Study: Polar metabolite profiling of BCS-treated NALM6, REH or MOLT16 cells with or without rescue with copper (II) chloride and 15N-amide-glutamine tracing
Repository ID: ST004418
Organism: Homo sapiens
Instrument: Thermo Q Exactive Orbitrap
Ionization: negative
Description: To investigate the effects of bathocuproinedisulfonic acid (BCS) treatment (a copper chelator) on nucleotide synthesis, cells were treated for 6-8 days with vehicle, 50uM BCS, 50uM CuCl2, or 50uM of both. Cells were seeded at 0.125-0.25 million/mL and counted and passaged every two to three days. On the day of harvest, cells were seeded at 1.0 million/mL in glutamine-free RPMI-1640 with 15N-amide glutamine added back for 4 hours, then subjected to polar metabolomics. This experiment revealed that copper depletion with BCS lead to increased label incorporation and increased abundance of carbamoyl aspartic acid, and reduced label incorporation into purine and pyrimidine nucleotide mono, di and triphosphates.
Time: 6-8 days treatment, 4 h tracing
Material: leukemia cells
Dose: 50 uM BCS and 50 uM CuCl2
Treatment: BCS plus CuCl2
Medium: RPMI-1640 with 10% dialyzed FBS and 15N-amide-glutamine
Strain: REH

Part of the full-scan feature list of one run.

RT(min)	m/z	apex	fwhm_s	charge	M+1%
7.74	474.087	2.6e5	16	-	-
7.74	303.052	2.2e5	21	-	-
7.74	436.046	2.0e5	15	-	-
7.74	549.988	1.8e5	19	-	-
7.74	185.113	1.6e5	7	-	-
7.76	479.086	6.9e5	27	-	-
7.76	475.090	3.1e5	22	-	-
7.76	322.059	1.8e5	26	-	-
7.76	437.075	1.7e5	29	-	-
7.76	316.068	1.7e5	20	-	-
7.76	207.024	1.6e5	26	-	-
7.76	235.047	1.5e5	15	-	-
7.79	118.016	9.4e5	39	-	-
7.79	131.019	9.2e5	9	-	-
7.79	130.024	6.4e5	6	-	-
7.79	478.088	2.4e5	21	-	-
7.79	593.118	1.5e5	16	-	-
7.80	575.107	3.5e5	16	1	30
7.80	486.112	2.4e5	16	-	-
7.80	477.089	2.2e5	19	-	-
7.81	243.052	9.0e5	39	-	-
7.81	398.058	7.4e5	31	-	-
7.81	189.053	7.3e5	37	-	-
7.81	294.083	5.0e5	17	-	-
7.81	405.048	5.0e5	33	-	-
7.81	419.066	4.8e5	19	-	-
7.81	127.005	4.2e5	42	-	-
7.81	286.057	3.5e5	15	-	-
7.81	143.036	2.3e5	42	-	-
7.81	433.044	1.8e5	16	-	-
7.81	233.156	1.6e5	73	-	-
7.81	127.042	1.6e5	20	-	-
7.81	449.058	1.5e5	13	-	-
7.83	234.035	1.5e5	19	-	-
7.83	304.049	6.7e5	23	-	-
7.83	425.058	4.5e5	14	-	-
7.83	168.014	3.2e5	63	-	-
7.83	225.042	1.7e5	35	-	-
7.85	406.044	1.6e6	32	-	-
7.86	505.066	6.4e5	18	-	-
7.86	80.965	5.5e5	61	-	-
7.86	424.055	5.0e5	21	-	-
7.86	410.047	2.5e5	22	-	-
7.86	392.065	2.0e5	15	1	42
7.86	423.059	1.9e5	21	-	-
7.86	189.042	1.8e5	15	-	-
7.86	221.031	1.7e5	12	-	-
7.86	494.097	1.5e5	18	-	-
7.86	137.026	1.5e5	16	-	-
7.88	192.053	1.0e6	16	-	-
7.88	131.019	1.0e6	6	-	-
7.88	259.046	7.9e5	24	-	-
7.88	185.988	3.8e5	90	-	-
7.88	523.076	3.6e5	19	-	-
7.88	229.036	3.6e5	16	-	-
7.88	460.092	2.8e5	14	-	-
7.88	132.032	2.5e5	41	-	-
7.88	407.048	2.4e5	26	-	-
7.88	485.127	1.9e5	19	-	-
7.88	478.103	1.9e5	13	-	-
7.88	520.077	1.8e5	18	-	-
7.88	210.035	1.7e5	25	-	-
7.88	168.985	1.6e5	38	-	-
7.88	216.052	1.5e5	23	-	-
7.90	272.089	5.6e5	28	-	-
7.91	87.009	2.0e6	28	-	-
7.91	201.042	1.2e6	45	-	-
7.91	504.083	4.6e5	14	-	-
7.91	183.042	4.1e5	29	-	-
7.91	330.047	4.1e5	19	-	-
7.91	183.031	3.8e5	38	-	-
7.91	381.032	3.2e5	19	-	-
7.91	404.046	2.7e5	29	-	-
7.91	372.972	2.4e5	21	-	-
7.91	423.071	2.1e5	15	1	20
7.91	256.237	1.9e5	47	-	-
7.91	115.078	1.7e5	7	-	-
7.91	217.017	1.7e5	23	-	-
7.91	155.037	1.6e5	37	-	-
7.91	506.069	1.6e5	16	-	-
7.91	277.944	1.5e5	16	-	-
7.91	123.010	1.5e5	29	-	-
7.93	409.044	1.9e6	23	-	-
7.93	382.064	1.4e6	20	-	-
7.93	408.060	8.7e5	18	-	-
7.93	262.057	8.5e5	19	-	-
7.93	389.054	6.6e5	18	-	-
7.93	294.994	4.7e5	42	-	-
7.93	291.009	4.5e5	18	1	18
7.93	213.983	3.9e5	74	-	-
7.93	148.035	3.6e5	55	-	-
7.93	616.087	3.0e5	19	-	-
7.93	503.085	2.3e5	16	-	-
7.93	171.042	1.6e5	21	-	-
7.95	390.050	2.3e6	19	1	14
7.95	401.058	8.1e5	36	1	13
7.95	229.977	6.7e5	26	-	-
7.95	408.047	4.4e5	27	-	-
7.95	409.026	3.1e5	13	-	-
7.95	379.081	1.8e5	9	-	-
7.96	403.061	1.9e6	21	1	23
7.96	162.042	1.6e6	45	-	-
7.96	331.049	8.0e5	19	-	-
7.96	130.024	6.6e5	19	-	-
7.96	234.063	6.2e5	19	-	-
7.96	364.053	5.6e5	19	-	-
7.96	189.005	4.3e5	23	-	-
7.96	325.998	3.7e5	13	-	-
7.96	377.073	3.0e5	16	-	-
7.96	164.058	2.5e5	19	-	-
7.96	522.094	2.4e5	12	-	-
7.96	400.074	2.1e5	15	-	-
7.96	116.985	2.0e5	31	-	-
7.96	328.068	2.0e5	18	-	-
7.98	303.036	5.6e5	19	-	-
7.98	426.071	2.8e5	13	-	-
7.98	305.052	7.3e5	28	-	-
7.98	159.031	6.0e5	26	-	-
7.98	427.054	3.4e5	18	-	-
7.98	128.001	3.3e5	34	-	-
7.98	625.950	2.9e5	15	1	32
7.98	364.070	2.9e5	13	1	33
7.98	131.037	2.4e5	25	-	-
7.98	421.044	1.9e5	16	-	-
7.98	584.978	1.9e5	19	-	-
7.98	185.113	1.6e5	15	-	-
7.98	422.056	1.5e5	16	-	-
8.00	381.079	1.1e6	21	1	22
8.00	419.036	2.0e5	20	-	-
8.00	350.073	1.9e5	20	-	-
8.01	151.998	7.7e5	23	-	-
8.01	86.025	7.1e5	48	-	-
8.01	76.970	5.7e5	67	-	-
8.01	334.059	4.7e5	11	-	-
8.01	422.004	4.0e5	22	-	-
8.01	192.041	4.0e5	28	-	-
8.01	270.008	3.9e5	10	-	-
8.01	357.095	3.7e5	16	-	-
8.01	232.047	2.9e5	15	-	-
8.01	139.025	2.2e5	21	-	-
8.01	243.063	2.1e5	17	-	-
8.01	251.998	2.0e5	13	-	-
8.01	263.078	1.8e5	19	-	-
8.01	82.030	1.5e5	28	-	-
8.01	233.068	1.5e5	5	-	-
8.02	394.944	2.2e5	35	-	-
8.02	318.064	1.9e5	15	-	-
8.03	361.058	5.9e5	10	-	-
8.03	465.070	3.9e5	11	1	23
8.03	379.053	3.4e5	11	-	-
8.03	333.028	2.4e5	12	-	-
8.03	347.044	2.4e5	26	-	-
8.03	449.075	2.3e5	19	-	-
8.03	466.102	2.1e5	12	-	-
8.03	248.091	1.7e5	10	-	-
8.03	405.085	1.6e5	13	-	-
8.03	351.075	1.5e5	7	-	-
8.05	362.054	2.2e6	10	1	14
8.05	433.080	1.4e6	10	1	18
8.05	380.065	1.0e6	13	-	-
8.05	375.038	6.2e5	11	-	-
8.05	336.075	5.5e5	9	1	14
8.05	432.084	3.3e5	11	-	-
8.05	399.090	2.5e5	16	-	-
8.05	346.079	8.4e5	19	1	16
8.05	377.053	7.2e5	12	-	-
8.05	455.041	5.6e5	20	1	20
8.05	379.069	3.2e5	10	-	-
8.05	111.022	2.7e5	16	-	-
8.05	393.050	2.6e5	11	-	-
8.05	379.033	2.3e5	13	-	-
8.05	261.073	1.7e5	17	-	-
8.05	394.081	1.6e5	13	-	-
8.07	477.070	9.0e5	13	1	22
8.07	290.070	1.5e5	13	-	-
8.08	327.048	1.5e6	11	1	19
8.08	380.053	1.2e6	11	-	-
8.08	276.041	6.6e5	12	-	-
8.08	123.058	5.3e5	15	-	-
8.08	110.026	3.7e5	51	-	-
8.08	204.052	3.3e5	15	-	-
8.08	345.028	2.2e5	13	-	-
8.08	476.073	2.0e5	15	-	-
8.08	288.050	1.6e5	15	-	-
8.10	255.063	4.2e5	11	1	8
8.10	403.556	3.8e5	10	-	-
8.10	495.081	3.0e5	9	-	-
8.10	320.063	1.8e6	15	1	17
8.10	71.014	7.3e5	23	-	-
8.10	153.068	6.7e5	12	-	-
8.10	287.053	5.7e5	15	-	-
8.10	222.063	4.6e5	8	-	-
8.10	351.038	1.9e5	12	-	-
8.10	404.554	1.6e5	12	-	-
8.12	397.008	2.2e5	13	-	-
8.12	401.065	1.9e5	11	-	-
8.13	355.053	1.9e6	25	-	-
8.13	87.009	1.6e6	4	-	-
8.13	290.058	4.1e5	12	-	-
8.13	808.120	3.6e5	12	1	34
8.13	278.041	2.8e5	10	-	-
8.13	152.061	2.5e5	9	-	-
8.13	96.978	2.3e5	54	-	-
8.13	115.078	2.3e5	10	-	-
8.13	81.046	2.1e5	37	-	-
8.15	411.089	2.3e5	10	-	-
8.15	254.699	1.7e5	9	-	-
8.15	291.054	1.9e6	12	1	10
8.15	153.032	5.0e5	26	-	-
8.15	247.064	2.7e5	13	-	-
8.15	219.176	2.7e5	53	-	-
8.15	129.032	2.6e5	77	-	-
8.15	377.035	2.1e5	22	-	-
8.15	173.083	2.0e5	12	-	-
8.15	414.078	1.7e5	6	1	43
8.15	83.763	1.7e5	10	-	-
8.17	393.080	5.9e5	9	-	-
8.17	229.959	5.6e5	17	-	-
8.17	402.992	5.4e5	13	-	-
8.18	372.074	7.3e5	9	-	-
8.18	163.018	6.4e5	13	-	-
8.18	266.999	2.9e5	12	-	-
8.18	127.022	2.9e5	9	-	-
8.18	366.073	2.6e5	9	-	-
8.18	175.014	2.6e5	7	-	-
8.18	170.047	2.3e5	18	-	-
8.18	245.079	1.7e5	13	-	-
8.18	353.090	1.7e5	11	-	-
8.18	387.067	1.5e5	10	-	-
8.20	367.070	9.8e5	9	-	-
8.20	231.033	2.1e5	10	-	-
8.20	109.042	6.1e5	15	-	-
8.20	246.062	5.6e5	13	-	-
8.20	157.063	4.7e5	10	-	-
8.20	375.086	4.7e5	7	1	18
8.20	219.052	3.9e5	16	-	-
8.20	370.064	3.1e5	16	-	-
8.20	96.960	2.4e5	57	-	-
8.20	152.037	1.9e5	6	-	-
8.20	156.032	1.9e5	15	-	-
8.20	335.207	1.6e5	10	-	-
8.20	303.056	1.5e5	4	-	-
8.20	139.053	1.5e5	6	-	-
8.22	353.009	1.1e6	12	-	-
8.22	195.052	1.9e6	15	-	-
8.22	369.014	1.7e6	16	1	13
8.22	345.075	9.0e5	8	-	-
8.22	162.970	5.8e5	4	-	-
8.22	446.991	5.4e5	12	-	-
8.22	293.069	4.5e5	9	-	-
8.22	258.024	3.8e5	10	-	-
8.22	392.096	3.7e5	11	-	-
8.22	95.980	3.4e5	61	-	-
8.22	91.022	3.1e5	41	-	-
8.22	328.014	2.7e5	7	-	-
8.22	305.025	2.4e5	13	-	-
8.22	202.050	2.3e5	7	-	-
8.22	335.071	2.3e5	12	-	-
8.22	250.985	2.2e5	22	-	-
8.22	73.030	2.1e5	10	-	-
8.22	85.009	2.1e5	10	-	-
8.22	338.051	1.9e5	13	-	-
8.22	138.970	1.9e5	6	-	-
8.22	314.052	1.8e5	24	-	-
8.22	123.010	1.6e5	9	-	-
8.22	367.100	1.6e5	9	-	-
8.24	335.022	5.5e5	12	-	-
8.24	249.043	4.0e5	16	-	-
8.24	275.022	1.7e5	13	-	-
8.25	87.009	1.4e6	7	-	-
8.25	349.014	5.2e5	13	1	14
8.25	344.079	2.4e5	7	-	-
8.25	176.058	2.1e5	6	-	-
8.27	310.067	1.8e6	11	1	21
8.27	135.025	1.5e6	10	-	-
8.27	349.040	1.4e6	15	-	-
8.27	71.014	1.1e6	6	-	-
8.27	245.044	9.8e5	9	-	-
8.27	181.073	7.0e5	12	-	-
8.27	338.078	6.7e5	6	-	-
8.27	262.018	6.1e5	9	-	-
8.27	101.005	4.0e5	7	-	-
8.27	204.016	2.1e5	13	-	-
8.27	395.045	2.0e5	9	-	-
8.27	356.111	1.5e5	12	-	-
8.30	329.073	1.4e6	10	1	11
8.30	271.068	9.0e5	10	-	-
8.30	376.051	8.7e5	24	-	-
8.30	155.002	6.3e5	6	-	-
8.30	396.971	5.9e5	10	-	-
8.30	339.064	4.2e5	9	-	-
8.30	203.038	4.1e5	7	-	-
8.30	351.055	3.9e5	7	-	-
8.30	211.002	3.8e5	9	-	-
8.30	356.056	3.7e5	13	-	-
8.30	322.002	3.5e5	13	-	-
8.30	174.014	3.5e5	20	-	-
8.30	391.002	3.2e5	7	-	-
8.30	342.022	2.7e5	10	-	-
8.30	343.034	2.7e5	8	-	-
8.30	515.036	2.6e5	15	1	43
8.30	325.059	2.5e5	13	-	-
8.30	247.027	2.4e5	13	-	-
8.30	315.034	2.2e5	15	-	-
8.30	85.010	2.2e5	9	-	-
8.30	365.013	2.2e5	10	-	-
8.30	354.013	2.1e5	12	-	-
8.30	319.995	1.6e5	4	-	-
8.32	258.985	6.5e5	3	-	-
8.32	323.008	4.0e5	9	-	-
8.32	299.062	1.5e6	11	-	-
8.32	99.009	1.1e6	10	-	-
8.32	487.041	5.7e5	9	-	-
8.32	459.045	5.4e5	6	-	-
8.32	418.996	5.2e5	12	-	-
8.32	307.067	4.5e5	13	-	-
8.32	279.069	4.4e5	7	-	-
8.32	322.994	4.0e5	10	-	-
8.32	371.029	3.8e5	11	-	-
8.32	373.062	2.3e5	6	-	-
8.32	278.931	2.1e5	10	-	-
8.32	275.003	1.7e5	9	-	-
8.32	279.074	1.6e5	9	-	-
8.32	185.113	1.5e5	6	-	-
8.32	351.003	1.5e5	7	-	-
8.34	341.019	2.2e6	10	-	-
8.34	313.024	1.4e6	9	-	-
8.34	321.046	8.5e5	20	-	-
8.34	342.979	2.2e5	19	-	-
8.35	117.021	1.9e6	13	-	-
8.35	157.013	5.0e5	9	-	-
8.35	101.005	4.9e5	6	-	-
8.35	106.997	4.1e5	16	-	-
8.35	318.084	4.0e5	23	-	-
8.35	185.970	3.3e5	12	-	-
8.35	664.119	2.9e5	12	-	-
8.35	484.095	2.8e5	6	-	-
8.35	295.013	2.6e5	7	-	-
8.35	142.016	1.8e5	12	-	-
8.35	485.031	1.6e5	9	-	-
8.35	534.025	1.6e5	9	-	-
8.35	353.037	1.6e5	3	-	-
8.36	291.084	1.5e6	19	-	-
8.36	307.193	1.6e5	10	-	-
8.37	87.009	1.9e6	7	-	-
8.37	163.081	6.4e5	16	-	-
8.37	202.037	5.7e5	39	-	-
8.37	354.068	5.7e5	15	-	-
8.37	155.001	5.0e5	6	-	-
8.37	200.999	4.9e5	104	-	-
8.37	394.009	2.3e5	13	-	-
8.37	481.022	1.8e5	6	-	-
8.39	326.074	2.5e5	7	-	-
8.39	160.993	2.1e6	16	-	-
8.39	118.053	1.8e6	23	-	-
8.39	341.975	6.8e5	26	-	-
8.39	165.021	2.5e5	7	-	-
8.39	362.085	2.1e5	6	-	-
8.39	204.016	1.8e5	6	-	-
8.42	263.041	5.6e5	13	1	15
8.42	189.042	4.4e5	9	-	-
8.42	290.069	2.5e5	13	-	-
8.42	292.087	2.5e5	16	-	-
8.42	199.037	2.4e5	6	-	-
8.42	239.004	1.8e5	9	-	-
8.42	461.105	1.7e5	15	1	22
8.42	433.080	1.6e5	10	-	-
8.42	315.057	1.5e5	4	-	-
8.44	174.042	1.7e6	28	-	-
8.44	165.068	6.4e5	10	-	-
8.44	350.054	4.8e5	16	-	-
8.44	156.032	3.2e5	7	-	-
8.44	228.010	2.4e5	4	-	-
8.46	247.995	2.6e5	10	-	-
8.46	343.052	2.2e5	7	-	-
8.46	310.999	1.8e5	12	-	-
8.47	357.058	2.0e6	12	1	20
8.47	353.054	1.5e6	12	1	11
8.47	262.057	1.1e6	9	-	-
8.47	200.021	7.3e5	20	-	-
8.47	302.052	6.7e5	79	-	-
8.47	163.053	4.8e5	6	-	-
8.47	259.057	4.1e5	11	-	-
8.47	245.078	2.9e5	9	-	-
8.47	352.070	2.9e5	16	-	-
8.47	331.029	2.8e5	7	-	-
8.47	413.021	1.8e5	4	-	-
8.47	421.081	1.5e5	4	-	-
8.49	160.026	1.7e6	20	-	-
8.49	334.059	1.6e6	10	-	-
8.49	381.049	1.2e6	10	1	14
8.49	348.058	9.8e5	16	1	34
8.49	286.057	9.5e5	8	1	18
8.49	311.063	5.0e5	10	-	-
8.49	305.033	4.4e5	15	-	-
8.49	380.053	4.3e5	10	-	-
8.49	189.022	4.1e5	39	-	-
8.49	155.002	3.8e5	7	-	-
8.49	318.064	3.2e5	9	-	-
8.49	141.021	3.2e5	12	-	-
